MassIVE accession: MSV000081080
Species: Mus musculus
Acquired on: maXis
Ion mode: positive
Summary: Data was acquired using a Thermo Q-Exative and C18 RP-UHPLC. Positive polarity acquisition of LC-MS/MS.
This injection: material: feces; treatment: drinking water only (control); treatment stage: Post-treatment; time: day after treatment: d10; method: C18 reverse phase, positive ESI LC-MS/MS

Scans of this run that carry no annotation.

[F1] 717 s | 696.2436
156.999 = 16.9
158.974 = 18.3
339.218 = 15.5
349.243 = 15.7
352.733 = 15.1
410.776 = 13.9
424.298 = 14.5
437.308 = 19.7
446.302 = 14.9
446.745 = 14.7
450.966 = 14.3
461.330 = 14.7
504.356 = 16.7
504.856 = 15.3
519.849 = 14.5
525.343 = 14.1
526.342 = 26.1
541.366 = 15.3
552.034 = 14.9
580.233 = 15.5
623.441 = 14.1
657.463 = 13.9
659.700 = 14.3
659.968 = 15.7
681.973 = 18.3
692.506 = 15.5
692.705 = 20.9
696.243 = 100.0

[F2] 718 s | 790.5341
90.978 = 10.8
233.178 = 13.6
237.169 = 10.5
322.220 = 12.0
343.232 = 11.1
394.244 = 10.4
409.291 = 10.8
424.296 = 13.4
447.302 = 13.4
460.314 = 17.2
495.524 = 13.4
496.347 = 10.4
496.864 = 17.9
525.872 = 11.6
555.393 = 13.7
621.417 = 10.4
655.478 = 11.1
671.509 = 10.8
714.560 = 11.5
744.488 = 11.2
744.797 = 12.3
744.872 = 64.7
745.212 = 100.0
745.546 = 99.2
745.875 = 63.4
746.197 = 36.4
746.539 = 14.1
772.072 = 10.8

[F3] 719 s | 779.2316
87.045 = 6.2
97.069 = 6.1
108.091 = 7.5
175.174 = 5.4
216.140 = 5.3
226.080 = 6.3
247.839 = 5.8
281.860 = 6.6
335.726 = 6.3
335.762 = 6.0
380.773 = 5.5
431.301 = 8.0
432.948 = 5.7
489.338 = 9.1
491.343 = 9.1
496.349 = 5.7
518.688 = 5.4
524.354 = 6.0
554.407 = 5.8
584.409 = 5.4
633.956 = 5.7
634.449 = 7.8
723.536 = 6.2
725.871 = 6.3
730.030 = 5.4
777.027 = 5.4
777.295 = 9.6
779.231 = 100.0

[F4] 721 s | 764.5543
99.080 = 5.1
187.133 = 5.5
247.838 = 5.7
349.880 = 6.8
360.272 = 6.0
380.270 = 8.4
389.268 = 7.8
438.305 = 6.2
467.828 = 7.9
471.662 = 4.9
496.347 = 6.8
497.344 = 4.9
554.399 = 5.4
583.917 = 5.2
725.867 = 5.1
728.520 = 6.9
737.527 = 6.7
744.495 = 5.6
744.876 = 22.3
745.204 = 27.1
745.539 = 13.3
745.876 = 17.9
749.532 = 5.5
750.730 = 5.4
760.543 = 5.5
760.897 = 6.2
762.294 = 5.2
764.553 = 100.0

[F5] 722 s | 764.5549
117.095 = 3.6
206.147 = 3.7
219.071 = 3.7
228.822 = 6.2
314.217 = 3.7
331.218 = 5.2
380.244 = 5.3
380.380 = 3.7
380.746 = 3.9
389.266 = 4.2
404.154 = 3.8
467.321 = 3.7
467.828 = 3.8
468.798 = 3.8
496.346 = 4.3
525.374 = 8.0
554.913 = 4.2
621.438 = 4.6
641.528 = 4.4
670.493 = 6.1
699.486 = 3.7
737.541 = 3.8
738.521 = 3.9
744.847 = 6.5
744.879 = 5.5
745.216 = 6.3
745.537 = 7.4
764.550 = 100.0

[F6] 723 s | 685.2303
175.136 = 7.4
179.121 = 7.6
230.156 = 10.2
343.231 = 10.3
364.266 = 9.0
380.252 = 11.0
382.255 = 7.6
386.269 = 7.5
397.920 = 8.6
404.266 = 8.3
410.268 = 7.6
415.965 = 8.7
439.122 = 7.7
446.300 = 8.3
465.665 = 8.7
476.315 = 8.8
488.310 = 8.2
519.305 = 7.7
523.040 = 7.9
548.371 = 8.6
577.389 = 7.9
592.381 = 8.7
637.421 = 12.1
641.458 = 10.7
649.438 = 8.1
672.276 = 7.4
683.497 = 7.5
685.234 = 100.0

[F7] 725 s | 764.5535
158.965 = 1.9
186.128 = 2.4
215.154 = 2.7
228.822 = 2.0
351.241 = 2.6
371.254 = 2.9
380.263 = 2.5
389.261 = 2.0
409.279 = 3.4
409.785 = 2.8
438.813 = 4.0
447.303 = 3.1
448.314 = 2.3
467.816 = 2.1
468.829 = 2.3
496.344 = 5.3
525.371 = 2.0
554.381 = 2.6
612.441 = 2.4
612.929 = 2.1
711.540 = 2.0
729.824 = 2.0
737.525 = 2.4
744.872 = 3.2
745.204 = 2.5
745.555 = 2.2
761.222 = 2.3
764.551 = 100.0

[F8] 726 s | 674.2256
132.999 = 14.4
175.137 = 12.5
186.132 = 15.8
263.840 = 13.3
273.196 = 13.3
278.193 = 13.8
345.213 = 14.8
366.235 = 15.2
387.255 = 13.1
395.763 = 16.4
415.947 = 15.0
419.290 = 12.7
424.779 = 27.5
453.300 = 18.9
468.321 = 15.0
511.337 = 12.7
555.380 = 13.8
562.882 = 14.6
583.908 = 12.9
605.402 = 12.7
606.396 = 14.6
613.426 = 12.9
642.024 = 14.0
654.453 = 12.9
654.989 = 13.5
660.214 = 15.0
662.484 = 15.0
674.220 = 100.0

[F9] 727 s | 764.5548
175.137 = 2.1
186.132 = 2.1
233.184 = 2.4
255.063 = 2.2
351.238 = 2.9
351.736 = 6.6
409.277 = 4.3
409.781 = 2.5
427.385 = 1.9
438.298 = 4.4
447.307 = 2.5
467.321 = 4.8
496.352 = 3.1
497.357 = 2.3
505.350 = 4.0
525.363 = 2.7
553.397 = 2.8
563.398 = 3.2
620.430 = 2.0
744.845 = 2.0
744.893 = 2.1
745.200 = 2.1
759.445 = 2.6
764.554 = 100.0

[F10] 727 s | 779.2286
115.080 = 3.3
117.096 = 3.4
179.127 = 2.6
197.118 = 3.4
255.079 = 2.7
313.216 = 3.7
343.724 = 2.7
364.247 = 3.0
389.265 = 4.9
402.273 = 2.7
409.275 = 3.3
438.311 = 5.9
438.828 = 2.7
447.313 = 3.4
491.345 = 2.7
496.336 = 3.2
518.863 = 4.4
525.366 = 3.3
547.891 = 3.2
554.395 = 3.6
575.389 = 2.7
604.420 = 4.0
608.412 = 3.1
662.950 = 2.6
665.473 = 3.1
679.482 = 5.6
776.861 = 3.2
779.229 = 100.0

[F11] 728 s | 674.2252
232.122 = 16.5
254.131 = 15.7
289.229 = 14.8
327.209 = 14.6
327.242 = 14.4
357.248 = 18.2
359.747 = 14.8
373.262 = 17.8
380.257 = 14.2
389.258 = 14.4
401.260 = 14.4
435.976 = 14.6
453.978 = 14.4
467.315 = 15.5
467.827 = 16.7
496.898 = 14.4
512.376 = 15.5
518.361 = 15.5
518.904 = 15.2
537.688 = 14.4
546.366 = 17.4
569.418 = 16.1
591.412 = 15.9
605.505 = 16.3
614.658 = 15.9
618.815 = 16.7
657.969 = 15.0
674.230 = 100.0

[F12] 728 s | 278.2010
91.057 = 30.8
92.060 = 22.2
103.058 = 19.3
105.072 = 64.4
117.074 = 100.0
128.057 = 16.9
129.073 = 35.0
149.062 = 17.5
150.076 = 15.5
152.064 = 15.5
155.092 = 25.2
178.082 = 32.4
179.094 = 40.3
190.084 = 19.1
191.091 = 69.9
192.100 = 37.7
193.113 = 22.2
194.112 = 20.4
202.087 = 17.1
203.093 = 52.3
204.102 = 40.9
205.111 = 51.1
217.109 = 37.3
218.118 = 69.4
219.123 = 39.1
233.142 = 70.3
251.122 = 21.4
278.201 = 34.0

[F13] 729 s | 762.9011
117.097 = 40.5
175.140 = 33.3
186.133 = 36.3
215.150 = 39.5
313.216 = 45.0
351.237 = 40.8
380.264 = 73.5
380.769 = 60.5
389.266 = 43.7
409.277 = 100.0
409.787 = 50.5
438.811 = 53.1
467.328 = 56.6
467.822 = 42.4
468.329 = 52.7
495.337 = 48.5
496.354 = 70.8
505.360 = 67.0
525.371 = 65.0
525.873 = 35.0
554.890 = 42.7
561.381 = 34.3
563.399 = 39.2
584.410 = 34.0
611.440 = 34.0
621.446 = 59.6
679.491 = 80.6
737.527 = 39.2

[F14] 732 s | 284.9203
80.929 = 12.4
115.967 = 34.2
116.979 = 17.7
117.964 = 18.8
118.973 = 11.7
130.947 = 17.0
132.948 = 14.4
133.974 = 10.7
161.940 = 11.6
192.882 = 39.3
194.876 = 37.6
198.158 = 11.9
198.238 = 13.4
202.876 = 32.2
210.892 = 100.0
211.906 = 11.7
212.886 = 26.9
215.898 = 27.9
217.893 = 35.5
220.879 = 28.7
228.903 = 37.3
230.223 = 10.7
233.910 = 46.9
235.904 = 21.4
238.889 = 23.9
239.897 = 10.6
240.889 = 12.5
283.221 = 10.6

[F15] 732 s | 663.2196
217.113 = 11.6
255.074 = 20.4
292.188 = 12.5
377.910 = 13.0
388.244 = 13.0
390.980 = 11.6
402.777 = 17.3
410.265 = 23.5
418.809 = 12.6
428.181 = 11.6
431.289 = 11.7
436.386 = 11.2
458.023 = 13.2
460.814 = 13.5
467.375 = 12.1
482.314 = 15.2
495.347 = 11.9
524.348 = 11.2
533.366 = 19.9
533.876 = 11.7
550.699 = 12.1
569.385 = 11.4
583.412 = 11.4
640.593 = 14.6
642.521 = 12.3
649.205 = 13.4
660.208 = 13.9
663.217 = 100.0

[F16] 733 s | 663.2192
89.067 = 33.1
150.108 = 19.9
158.967 = 23.7
178.016 = 23.7
223.145 = 19.9
255.074 = 34.7
288.206 = 21.5
324.735 = 21.8
334.018 = 20.8
380.257 = 23.0
405.252 = 23.4
453.808 = 24.9
461.301 = 20.2
461.809 = 20.2
487.355 = 22.4
498.345 = 21.5
531.363 = 20.5
533.376 = 21.1
540.392 = 21.5
569.391 = 24.9
574.692 = 28.1
577.393 = 22.1
583.418 = 34.4
584.398 = 24.6
603.989 = 28.1
642.440 = 21.1
644.414 = 21.5
663.218 = 100.0

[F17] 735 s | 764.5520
117.095 = 1.6
118.097 = 1.3
148.985 = 1.5
157.112 = 1.2
186.129 = 1.6
197.129 = 1.6
233.182 = 1.6
351.242 = 1.3
380.265 = 2.9
389.268 = 2.0
409.285 = 3.2
409.780 = 1.8
438.305 = 3.1
467.326 = 2.3
467.827 = 2.4
495.337 = 1.4
495.837 = 1.3
496.345 = 4.0
505.355 = 1.9
525.365 = 3.7
554.391 = 2.1
554.895 = 1.3
563.406 = 1.6
621.439 = 1.4
679.480 = 1.7
737.521 = 2.2
744.866 = 1.3
764.552 = 100.0

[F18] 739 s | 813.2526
132.996 = 14.7
230.163 = 16.1
342.725 = 13.9
374.249 = 12.5
380.265 = 13.1
380.749 = 14.1
395.266 = 16.7
402.267 = 13.5
409.292 = 30.0
424.783 = 18.6
453.307 = 13.3
525.354 = 12.9
526.375 = 12.7
570.411 = 15.3
575.412 = 12.5
612.442 = 12.7
628.446 = 21.6
705.503 = 13.5
733.917 = 15.3
757.575 = 14.1
764.558 = 78.2
764.771 = 12.7
764.885 = 35.1
765.229 = 15.1
765.568 = 25.5
765.901 = 13.9
803.919 = 13.5
813.242 = 100.0

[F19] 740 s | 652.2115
108.088 = 12.9
115.078 = 14.1
158.103 = 16.0
162.999 = 12.0
180.014 = 14.1
248.170 = 11.4
251.053 = 11.0
294.958 = 13.1
323.072 = 12.4
338.192 = 14.5
386.258 = 11.2
409.282 = 11.2
417.785 = 12.2
435.966 = 13.1
449.162 = 14.3
459.812 = 11.6
466.817 = 16.9
468.816 = 11.6
474.654 = 11.6
525.372 = 12.4
554.392 = 12.0
598.408 = 11.8
604.419 = 11.8
642.729 = 14.3
652.210 = 100.0

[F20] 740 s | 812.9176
157.125 = 17.0
175.140 = 20.1
186.133 = 17.7
264.192 = 22.8
303.105 = 17.0
357.236 = 15.8
373.235 = 14.6
379.757 = 14.3
408.283 = 14.8
411.067 = 18.4
417.257 = 15.8
447.314 = 29.1
491.317 = 14.6
505.344 = 15.3
511.337 = 15.3
577.288 = 14.3
612.944 = 18.7
739.318 = 15.8
763.798 = 17.0
764.218 = 36.2
764.550 = 49.3
764.887 = 69.7
765.225 = 38.4
765.540 = 17.7
765.574 = 30.6
765.876 = 18.2
808.604 = 18.4
812.915 = 100.0

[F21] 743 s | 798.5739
163.010 = 10.7
186.127 = 11.9
266.176 = 11.2
293.027 = 10.2
344.216 = 12.8
350.735 = 11.4
380.256 = 10.0
409.367 = 10.9
410.703 = 11.2
431.272 = 10.5
431.318 = 10.4
437.720 = 10.2
438.302 = 10.5
460.325 = 21.2
489.326 = 13.2
490.347 = 10.4
490.857 = 12.3
526.743 = 12.1
546.796 = 10.7
553.131 = 12.3
681.425 = 10.4
692.999 = 10.4
721.985 = 13.3
763.894 = 11.2
764.801 = 14.4
770.535 = 10.9
791.580 = 15.8
798.580 = 100.0

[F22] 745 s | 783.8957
90.977 = 8.0
117.097 = 8.6
118.977 = 10.4
186.129 = 7.7
274.988 = 8.0
276.120 = 7.7
302.211 = 8.7
351.243 = 7.7
352.822 = 8.7
370.246 = 8.5
390.275 = 9.9
409.278 = 9.7
525.379 = 15.3
525.880 = 7.9
621.432 = 9.3
641.462 = 8.8
670.987 = 9.1
688.719 = 8.5
699.492 = 9.7
728.666 = 8.2
764.215 = 21.1
764.557 = 9.8
764.880 = 12.3
771.931 = 8.5
778.323 = 10.3
779.883 = 9.2
780.877 = 10.0
783.894 = 100.0

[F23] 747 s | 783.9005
157.109 = 5.1
175.136 = 10.0
226.022 = 4.5
267.046 = 4.3
273.126 = 4.4
302.229 = 5.5
313.731 = 5.1
331.743 = 5.1
351.226 = 4.7
380.756 = 4.7
409.773 = 7.6
438.309 = 8.5
467.321 = 7.7
496.344 = 8.5
612.935 = 4.3
621.441 = 4.3
669.469 = 4.7
671.000 = 5.1
698.490 = 4.4
699.001 = 4.5
699.509 = 5.1
737.657 = 4.3
744.280 = 4.7
764.548 = 8.5
764.881 = 6.6
769.548 = 4.5
779.673 = 6.3
783.896 = 100.0

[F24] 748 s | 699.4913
144.080 = 31.0
146.915 = 18.3
158.970 = 37.5
159.087 = 21.5
233.817 = 18.6
243.165 = 20.2
252.978 = 17.3
267.183 = 20.7
329.250 = 27.4
343.281 = 17.3
344.239 = 17.8
361.231 = 17.1
396.241 = 17.1
409.295 = 17.6
447.297 = 30.2
453.310 = 19.6
470.841 = 17.1
506.349 = 17.1
537.350 = 28.2
548.378 = 17.1
549.883 = 18.1
563.905 = 17.8
605.406 = 18.1
628.923 = 18.9
680.980 = 17.1
685.729 = 17.1
696.746 = 18.6
699.487 = 100.0

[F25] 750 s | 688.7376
117.096 = 14.6
157.124 = 14.4
213.014 = 20.6
223.825 = 12.4
229.225 = 13.0
327.207 = 12.8
327.247 = 13.4
373.264 = 13.4
381.253 = 15.6
383.262 = 12.6
388.761 = 15.2
409.781 = 13.2
417.219 = 12.8
417.275 = 14.0
424.278 = 14.0
437.798 = 13.6
466.335 = 15.6
483.822 = 12.6
525.175 = 19.4
525.863 = 13.2
584.420 = 12.8
585.906 = 12.4
613.907 = 13.4
652.709 = 13.2
670.236 = 14.0
685.510 = 18.0
685.723 = 15.4
688.729 = 100.0

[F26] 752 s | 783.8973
313.209 = 4.6
331.236 = 2.9
380.257 = 7.0
380.761 = 5.2
389.267 = 3.1
438.299 = 4.3
438.800 = 4.5
447.308 = 3.6
458.315 = 3.4
466.313 = 3.0
467.331 = 9.2
467.820 = 4.0
496.341 = 4.2
525.371 = 4.0
554.392 = 3.8
563.395 = 4.0
574.408 = 3.5
583.406 = 5.0
584.417 = 3.8
612.922 = 3.9
621.446 = 3.3
669.466 = 3.0
737.527 = 3.2
740.500 = 3.1
740.850 = 3.5
746.195 = 2.9
747.750 = 3.0
783.896 = 100.0

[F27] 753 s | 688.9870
146.012 = 10.5
218.092 = 9.7
238.003 = 9.7
249.166 = 10.0
295.216 = 9.2
313.266 = 9.5
344.729 = 9.5
363.211 = 11.7
380.771 = 10.5
410.259 = 11.0
415.272 = 12.8
417.235 = 12.5
424.277 = 10.7
426.298 = 10.8
432.279 = 9.7
445.951 = 9.8
475.830 = 9.7
499.340 = 12.6
512.346 = 9.4
547.390 = 18.0
555.368 = 11.1
652.698 = 13.5
653.221 = 11.1
667.803 = 9.5
671.473 = 9.7
685.753 = 9.8
687.160 = 10.0
688.985 = 100.0

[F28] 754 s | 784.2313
117.092 = 6.0
186.134 = 2.8
244.175 = 3.6
301.213 = 3.1
351.229 = 2.9
371.758 = 3.2
380.257 = 6.2
407.421 = 2.9
409.786 = 4.4
429.291 = 3.6
458.323 = 4.0
459.903 = 2.8
466.317 = 3.3
467.826 = 3.8
495.398 = 2.8
496.348 = 4.8
496.844 = 3.0
525.365 = 3.7
554.884 = 4.5
563.386 = 3.2
621.450 = 3.8
622.441 = 4.3
641.441 = 3.0
641.944 = 2.8
767.220 = 3.2
776.270 = 4.3
779.926 = 3.3
784.231 = 100.0

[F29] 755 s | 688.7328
166.131 = 6.0
179.120 = 5.8
350.227 = 7.4
372.245 = 6.3
380.262 = 8.5
380.770 = 6.6
388.247 = 6.6
406.880 = 7.6
418.234 = 6.1
429.971 = 7.6
431.303 = 6.2
432.303 = 6.3
445.300 = 7.7
469.321 = 6.5
487.852 = 6.1
490.323 = 10.0
526.358 = 8.4
570.387 = 9.6
583.915 = 8.5
584.425 = 6.1
651.981 = 6.3
653.129 = 6.2
657.970 = 5.9
667.463 = 6.9
684.894 = 6.0
686.487 = 5.9
686.851 = 7.5
688.730 = 100.0

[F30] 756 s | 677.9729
157.111 = 20.4
172.113 = 15.4
184.993 = 22.6
186.126 = 18.5
246.118 = 15.9
255.160 = 19.5
262.287 = 16.8
281.213 = 16.8
327.238 = 22.4
357.241 = 15.4
373.243 = 22.4
388.258 = 15.4
431.790 = 18.3
431.823 = 15.6
443.200 = 16.8
473.062 = 16.4
482.324 = 15.6
494.981 = 15.1
533.382 = 20.4
541.692 = 17.1
547.378 = 15.1
553.401 = 16.4
589.460 = 20.0
594.426 = 20.2
613.421 = 20.0
623.785 = 16.1
673.634 = 16.8
677.972 = 100.0

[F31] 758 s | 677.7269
90.980 = 11.3
175.143 = 15.7
179.123 = 10.2
180.106 = 10.7
213.016 = 10.9
306.209 = 13.1
372.243 = 12.1
375.255 = 11.3
395.267 = 10.4
409.788 = 20.6
431.295 = 10.2
440.969 = 13.5
468.310 = 11.2
468.818 = 11.0
473.988 = 10.2
475.327 = 11.8
496.341 = 20.9
496.846 = 12.6
506.356 = 13.5
525.365 = 11.3
533.869 = 13.2
534.356 = 10.6
537.375 = 10.1
577.385 = 10.1
613.935 = 10.1
641.698 = 10.1
675.530 = 14.3
677.725 = 100.0

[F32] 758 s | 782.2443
389.265 = 55.6
400.273 = 42.0
409.281 = 71.5
409.782 = 66.2
429.288 = 39.6
438.307 = 64.7
447.313 = 41.1
466.817 = 46.9
467.331 = 46.4
467.833 = 51.7
468.817 = 42.0
496.342 = 59.4
496.840 = 100.0
497.436 = 36.2
503.319 = 37.2
520.292 = 38.6
525.368 = 71.0
525.868 = 38.6
583.913 = 38.2
621.432 = 37.7
699.498 = 39.1
699.544 = 40.1
738.531 = 72.0
738.870 = 36.2
747.025 = 37.2
747.530 = 53.1
778.074 = 41.1
778.867 = 37.2

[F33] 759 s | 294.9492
68.967 = 8.4
90.977 = 8.5
115.968 = 100.0
116.975 = 12.5
117.963 = 79.6
119.958 = 14.7
121.955 = 10.6
133.977 = 24.4
134.968 = 9.7
135.973 = 15.0
140.005 = 9.9
148.969 = 8.4
149.971 = 9.2
153.981 = 9.9
156.993 = 11.5
158.971 = 11.8
180.195 = 8.5
197.137 = 9.2
211.954 = 23.2
215.949 = 11.3
217.872 = 9.9
219.089 = 12.5
229.970 = 20.0
247.972 = 12.3
254.295 = 8.9
255.130 = 10.1
279.109 = 10.9
279.152 = 11.8

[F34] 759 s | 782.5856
102.105 = 30.8
158.136 = 33.3
186.135 = 47.0
351.236 = 39.7
351.739 = 55.1
352.241 = 32.9
380.262 = 30.8
380.768 = 34.6
410.296 = 30.8
437.290 = 31.2
438.303 = 100.0
439.299 = 32.9
467.326 = 49.1
467.819 = 45.7
496.346 = 95.7
496.852 = 48.7
497.330 = 30.8
505.371 = 43.6
516.370 = 31.6
525.361 = 41.5
554.404 = 46.6
582.400 = 45.3
586.398 = 31.6
612.944 = 34.2
641.477 = 32.1
679.478 = 50.4
737.531 = 52.6
747.007 = 37.2

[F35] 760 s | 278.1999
91.059 = 91.4
105.072 = 100.0
106.078 = 16.9
108.059 = 16.7
117.074 = 98.4
128.063 = 25.1
129.074 = 59.8
130.082 = 17.3
141.075 = 26.9
142.084 = 15.3
149.029 = 26.7
154.078 = 25.3
155.090 = 20.4
178.089 = 23.1
179.092 = 63.6
191.091 = 90.9
192.098 = 42.5
193.108 = 15.6
203.092 = 83.3
204.100 = 69.5
205.106 = 61.3
210.889 = 14.9
217.110 = 17.8
218.118 = 77.3
219.122 = 14.7
220.871 = 14.9
233.140 = 91.4
233.185 = 16.0

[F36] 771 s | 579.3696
158.979 = 7.5
207.030 = 7.0
215.073 = 7.4
221.014 = 8.6
221.094 = 10.2
240.044 = 8.9
246.116 = 7.2
249.053 = 8.0
275.134 = 8.5
289.026 = 8.0
315.201 = 17.5
319.060 = 7.8
327.039 = 8.5
327.237 = 14.6
327.269 = 7.8
329.250 = 8.1
343.231 = 11.9
344.235 = 9.2
349.270 = 9.9
363.129 = 11.3
376.192 = 10.0
385.105 = 7.5
399.238 = 7.5
413.127 = 8.6
446.162 = 7.5
479.133 = 8.1
511.264 = 7.2
579.373 = 100.0

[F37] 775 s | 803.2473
195.010 = 15.9
197.123 = 9.8
277.016 = 12.4
308.810 = 10.3
329.260 = 11.3
371.250 = 15.5
380.269 = 22.8
409.278 = 14.3
426.923 = 13.6
438.806 = 13.8
464.053 = 9.9
467.324 = 11.7
495.851 = 10.1
525.359 = 12.2
554.399 = 22.0
563.396 = 12.8
574.400 = 10.3
583.930 = 18.0
584.425 = 9.9
584.915 = 9.9
612.420 = 12.4
661.955 = 9.9
737.526 = 11.3
757.036 = 12.2
783.541 = 9.9
784.270 = 13.2
797.560 = 16.8
803.250 = 100.0

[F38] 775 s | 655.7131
124.835 = 11.1
132.989 = 9.3
158.969 = 10.6
165.798 = 10.9
174.999 = 11.4
273.149 = 10.8
322.217 = 10.8
357.235 = 11.4
358.111 = 10.9
372.239 = 9.8
382.216 = 10.1
388.261 = 11.3
389.276 = 9.1
391.262 = 11.9
426.328 = 10.8
463.313 = 9.8
468.319 = 9.5
483.000 = 11.8
487.335 = 9.1
517.209 = 12.1
519.341 = 9.3
562.413 = 11.6
583.923 = 14.6
591.902 = 9.8
619.426 = 10.8
647.468 = 10.4
653.456 = 11.6
655.714 = 100.0

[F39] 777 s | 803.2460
87.048 = 16.0
96.064 = 11.6
99.084 = 10.5
157.127 = 11.1
235.178 = 11.4
244.174 = 10.5
389.234 = 12.0
409.283 = 20.2
437.300 = 11.1
438.301 = 17.7
438.804 = 10.0
447.314 = 15.6
467.826 = 11.6
468.330 = 13.9
496.272 = 12.0
496.343 = 10.2
525.375 = 18.5
554.385 = 10.7
554.905 = 10.5
622.478 = 10.7
632.947 = 14.4
677.471 = 11.8
736.351 = 12.3
763.845 = 11.4
778.136 = 12.3
783.569 = 10.5
796.623 = 11.2
803.246 = 100.0

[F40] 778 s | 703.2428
90.979 = 20.7
133.092 = 18.4
219.158 = 19.0
226.957 = 18.1
227.971 = 21.5
233.130 = 17.6
255.157 = 18.4
273.128 = 18.1
367.931 = 19.5
381.756 = 28.0
388.262 = 17.0
415.949 = 19.0
431.283 = 18.7
467.850 = 17.0
474.322 = 20.7
522.693 = 19.8
523.675 = 18.4
532.033 = 19.8
555.428 = 18.7
570.383 = 34.0
576.038 = 17.6
576.403 = 22.9
642.453 = 20.4
657.944 = 17.0
677.826 = 19.0
696.461 = 17.0
701.354 = 17.6
703.248 = 100.0

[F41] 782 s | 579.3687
90.979 = 18.4
119.083 = 9.8
158.965 = 7.9
162.999 = 9.1
177.016 = 10.4
179.003 = 9.6
206.049 = 8.7
226.961 = 8.3
229.068 = 9.8
255.068 = 7.9
299.084 = 7.9
308.970 = 8.3
317.055 = 8.5
327.234 = 11.2
335.023 = 8.2
345.212 = 8.3
355.290 = 8.7
371.801 = 10.3
373.240 = 8.8
385.345 = 8.7
395.187 = 8.2
415.299 = 8.8
437.193 = 8.2
440.200 = 8.5
516.950 = 9.8
575.461 = 9.5
577.385 = 10.3
579.368 = 100.0

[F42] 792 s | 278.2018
91.056 = 24.1
105.073 = 79.3
108.086 = 12.4
115.058 = 14.4
117.074 = 62.8
129.074 = 21.7
149.066 = 17.1
155.090 = 41.6
156.096 = 14.2
165.088 = 15.8
178.085 = 36.1
179.090 = 32.8
191.066 = 13.4
191.092 = 100.0
192.100 = 19.1
193.110 = 18.8
203.096 = 27.9
204.098 = 45.5
205.109 = 57.3
207.122 = 11.7
215.900 = 16.5
217.111 = 21.7
218.117 = 43.4
219.124 = 13.7
233.143 = 71.6
234.142 = 19.3
250.140 = 13.7
278.201 = 38.0

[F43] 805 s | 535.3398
109.117 = 10.0
163.002 = 22.3
180.023 = 12.1
184.060 = 11.4
230.991 = 11.8
231.097 = 9.6
234.948 = 11.2
239.058 = 11.4
273.124 = 10.4
278.124 = 10.4
288.882 = 10.2
291.008 = 12.6
297.111 = 12.3
301.057 = 9.5
301.222 = 14.9
306.977 = 11.2
316.980 = 10.2
337.184 = 10.0
346.020 = 12.8
355.271 = 12.3
429.315 = 9.5
433.324 = 10.0
488.184 = 11.2
490.308 = 10.0
508.334 = 10.5
532.321 = 12.1
533.386 = 14.4
535.338 = 100.0

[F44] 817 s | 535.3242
162.999 = 16.6
191.026 = 13.5
195.882 = 14.5
216.032 = 11.6
219.034 = 13.5
233.011 = 14.5
265.104 = 15.2
270.089 = 14.7
298.031 = 14.5
300.972 = 13.5
301.209 = 14.9
327.110 = 12.0
329.094 = 18.3
343.217 = 12.3
352.960 = 14.0
355.201 = 17.3
360.111 = 11.8
373.005 = 12.8
405.033 = 14.5
409.175 = 13.3
413.272 = 14.2
423.126 = 11.8
447.188 = 13.7
449.207 = 13.7
471.372 = 12.0
532.374 = 12.5
533.332 = 12.3
535.322 = 100.0

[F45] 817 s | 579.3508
140.045 = 8.6
155.033 = 9.4
170.965 = 13.8
183.109 = 10.5
221.072 = 11.0
240.043 = 8.6
245.005 = 9.5
255.065 = 8.6
276.984 = 11.7
278.996 = 9.5
287.103 = 9.7
291.061 = 10.8
299.192 = 10.3
302.315 = 9.9
345.017 = 9.2
357.208 = 12.7
373.228 = 13.4
385.467 = 9.7
405.221 = 8.6
412.189 = 9.0
413.183 = 10.8
437.979 = 10.1
443.158 = 12.3
447.134 = 11.7
475.915 = 9.4
552.832 = 9.5
577.324 = 11.6
579.352 = 100.0

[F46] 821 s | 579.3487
127.080 = 12.0
193.040 = 8.9
201.055 = 9.8
223.018 = 9.1
232.953 = 10.1
232.981 = 10.1
245.061 = 8.9
247.091 = 8.6
251.981 = 10.6
254.049 = 9.4
255.054 = 9.2
259.128 = 8.9
261.029 = 9.2
299.196 = 19.5
301.211 = 10.6
305.032 = 12.8
315.184 = 10.3
327.223 = 9.1
343.103 = 10.4
355.067 = 10.3
373.232 = 19.0
442.029 = 9.2
443.284 = 9.1
493.580 = 11.3
506.145 = 11.0
533.339 = 14.0
577.220 = 9.1
579.353 = 100.0

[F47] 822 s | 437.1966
90.971 = 9.6
135.013 = 14.2
161.014 = 9.0
163.004 = 23.6
163.808 = 10.7
184.980 = 9.2
196.981 = 9.8
198.997 = 13.6
217.031 = 9.4
247.102 = 9.2
255.067 = 9.6
270.142 = 12.9
270.307 = 12.0
287.917 = 11.2
298.981 = 9.4
301.060 = 11.4
301.136 = 9.8
325.211 = 23.2
329.165 = 9.6
348.239 = 9.0
353.172 = 9.6
367.154 = 9.4
371.186 = 10.7
371.263 = 12.2
393.125 = 11.6
407.211 = 11.0
435.336 = 11.2
437.195 = 100.0

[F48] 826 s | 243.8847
58.983 = 9.5
76.942 = 8.5
95.986 = 9.8
100.111 = 12.6
124.090 = 8.8
128.148 = 7.8
130.162 = 25.1
131.000 = 9.8
132.961 = 7.6
132.977 = 8.3
133.972 = 9.8
137.975 = 11.2
142.080 = 9.2
142.157 = 45.2
143.970 = 11.5
148.090 = 9.7
150.953 = 9.8
175.099 = 10.9
176.858 = 9.2
184.211 = 25.6
185.205 = 11.4
186.218 = 17.8
187.117 = 10.2
187.226 = 11.5
213.250 = 8.7
215.885 = 10.2
230.161 = 8.0
242.283 = 100.0

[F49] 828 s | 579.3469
136.115 = 13.5
151.039 = 13.0
175.038 = 13.7
189.059 = 12.5
206.165 = 15.2
273.149 = 12.7
278.998 = 21.4
302.138 = 13.2
315.140 = 13.0
316.907 = 15.0
321.022 = 16.0
327.226 = 15.0
328.227 = 16.0
343.223 = 26.4
363.206 = 12.2
373.229 = 26.4
375.150 = 12.5
399.116 = 12.7
411.184 = 13.5
412.160 = 12.7
427.146 = 14.7
443.152 = 14.0
445.063 = 14.7
449.026 = 15.5
449.312 = 15.2
529.346 = 16.7
576.463 = 14.2
579.350 = 100.0

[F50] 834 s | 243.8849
78.990 = 7.8
100.110 = 11.3
101.113 = 17.5
107.956 = 8.0
114.956 = 10.4
116.949 = 10.2
117.960 = 8.7
118.964 = 8.1
128.117 = 7.4
128.139 = 11.0
130.161 = 10.1
131.159 = 11.8
132.964 = 11.5
142.160 = 100.0
143.163 = 8.5
158.973 = 11.1
163.972 = 11.3
174.862 = 8.0
184.208 = 29.9
186.223 = 16.1
187.224 = 9.0
192.877 = 8.1
196.867 = 8.8
215.156 = 6.9
216.119 = 11.1
217.143 = 12.9
228.892 = 13.8
242.285 = 53.9
